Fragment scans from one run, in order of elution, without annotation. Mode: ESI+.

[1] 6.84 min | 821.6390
strong (>30%): 184.073 680.567 762.580 821.649
medium (5-30%): 135.115 142.028 638.581 679.564 681.585 763.596

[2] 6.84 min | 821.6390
strong (>30%): 821.649
medium (5-30%): 86.096 146.983 184.071 679.558 680.568 681.581 762.577 763.608 811.591

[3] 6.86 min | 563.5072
strong (>30%): 563.501
medium (5-30%): 81.069 83.087 117.015 120.977 238.109 313.285 474.196 516.511
weak (<5%): 361.191

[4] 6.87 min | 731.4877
strong (>30%): 379.145 419.234 475.297 731.477
medium (5-30%): 184.074 363.172 420.242 435.207 545.282 591.530

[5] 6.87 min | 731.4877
strong (>30%): 731.483
medium (5-30%): 120.993 379.150 475.291 489.224 512.303 545.281 563.238 563.292 675.417

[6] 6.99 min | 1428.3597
strong (>30%): 355.072 371.103 429.088 445.119 503.108
medium (5-30%): 73.047 221.084 297.078 563.066 579.101

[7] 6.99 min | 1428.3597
strong (>30%): 281.047 355.069 371.102 429.087 445.120 503.101
medium (5-30%): 355.002 415.038 577.121 654.124

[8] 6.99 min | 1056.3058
strong (>30%): 281.051 355.070 371.101 429.090 445.118
medium (5-30%): 209.045 221.085 372.102 430.088 490.052

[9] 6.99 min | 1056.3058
strong (>30%): 355.068 371.101 429.092 445.119 519.139 1056.291
medium (5-30%): 90.091 223.056 281.050 370.127

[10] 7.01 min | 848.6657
strong (>30%): 184.074 848.658
medium (5-30%): 105.071 185.079 207.063 707.593
weak (<5%): 404.014 512.322 665.546 831.600

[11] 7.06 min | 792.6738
strong (>30%): 184.072 493.387 651.542 792.670
medium (5-30%): 81.034 264.267 492.376 507.439 603.529 733.559

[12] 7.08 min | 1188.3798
strong (>30%): 221.081 281.050 355.070 371.100 429.089 445.119
medium (5-30%): 267.002 295.104 503.105 1111.282

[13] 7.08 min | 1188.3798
strong (>30%): 355.069 371.101 445.120 503.106 1188.371
medium (5-30%): 281.051 429.091 431.066 1111.290 1112.293

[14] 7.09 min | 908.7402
strong (>30%): 221.084 281.050 355.071 356.071 357.068 429.088 430.091 431.086
medium (5-30%): 222.086 341.015

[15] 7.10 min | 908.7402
strong (>30%): 281.051 355.069 356.070 357.068 429.086 430.087 431.088 908.734
medium (5-30%): 221.084 283.046

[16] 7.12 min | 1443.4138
strong (>30%): 355.069 356.071 371.102 429.088 445.120 503.108
medium (5-30%): 221.085 281.051 372.102 430.088

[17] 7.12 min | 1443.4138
strong (>30%): 281.053 355.071 356.069 371.101 372.100 429.090 430.090 445.118 503.107 504.106

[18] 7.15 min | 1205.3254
strong (>30%): 355.069 371.101 372.101 429.089 445.120
medium (5-30%): 281.050 341.018 356.070 430.089 446.120

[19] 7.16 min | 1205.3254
strong (>30%): 355.070 371.101 372.103 445.120 446.122
medium (5-30%): 281.051 356.071 373.101 429.089 430.087

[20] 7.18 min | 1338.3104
strong (>30%): 281.050 355.070 371.100
medium (5-30%): 164.057 221.085 282.055 357.060 429.093 445.120 579.107

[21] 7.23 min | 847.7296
strong (>30%): 184.072 186.081 207.031 222.082 296.105 431.077 524.382 535.476 686.651 837.685

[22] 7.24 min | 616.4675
strong (>30%): 133.086 322.136 459.287 599.440 616.464
medium (5-30%): 314.271 342.306 555.414 599.502 600.434

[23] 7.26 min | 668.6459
strong (>30%): 67.055 281.049 371.102 429.090 633.574 650.643 668.654
medium (5-30%): 340.294 355.069 430.088

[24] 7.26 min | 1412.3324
strong (>30%): 267.000 355.068 356.074 371.098 429.085 445.122 503.109 504.108 563.072
medium (5-30%): 341.017

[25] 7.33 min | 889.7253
strong (>30%): 147.065 243.210 429.087 576.503 592.504 594.457 596.477 616.501 872.675 872.742

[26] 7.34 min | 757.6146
strong (>30%): 184.072 757.617
medium (5-30%): 80.949 93.070 185.078 411.382 574.495
weak (<5%): 476.304 673.572 675.565

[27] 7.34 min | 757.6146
strong (>30%): 184.072 757.612
medium (5-30%): 80.945 357.073 389.265 601.512

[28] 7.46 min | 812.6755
strong (>30%): 81.068 181.084 184.074 197.082 198.085 231.104 237.111 277.141 778.621 812.673

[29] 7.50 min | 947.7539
strong (>30%): 947.759
medium (5-30%): 117.092 129.067 355.072 430.092 576.506 714.526 865.704

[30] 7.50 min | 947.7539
strong (>30%): 96.087 947.749
medium (5-30%): 100.110 371.099 429.092 430.092 492.820 573.476 796.356 930.729

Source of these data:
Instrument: 6560 Q-TOF LC/MS
Study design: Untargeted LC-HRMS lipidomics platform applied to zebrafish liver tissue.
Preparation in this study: Lipid extraction of zebrafish liver; LC-MS/MS on an Agilent 6560 ion mobility Q-TOF, MS2 acquisition of pooled QC samples.
Run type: pooled QC
Project: Lipidomics of zebrafish liver tissues
Accession: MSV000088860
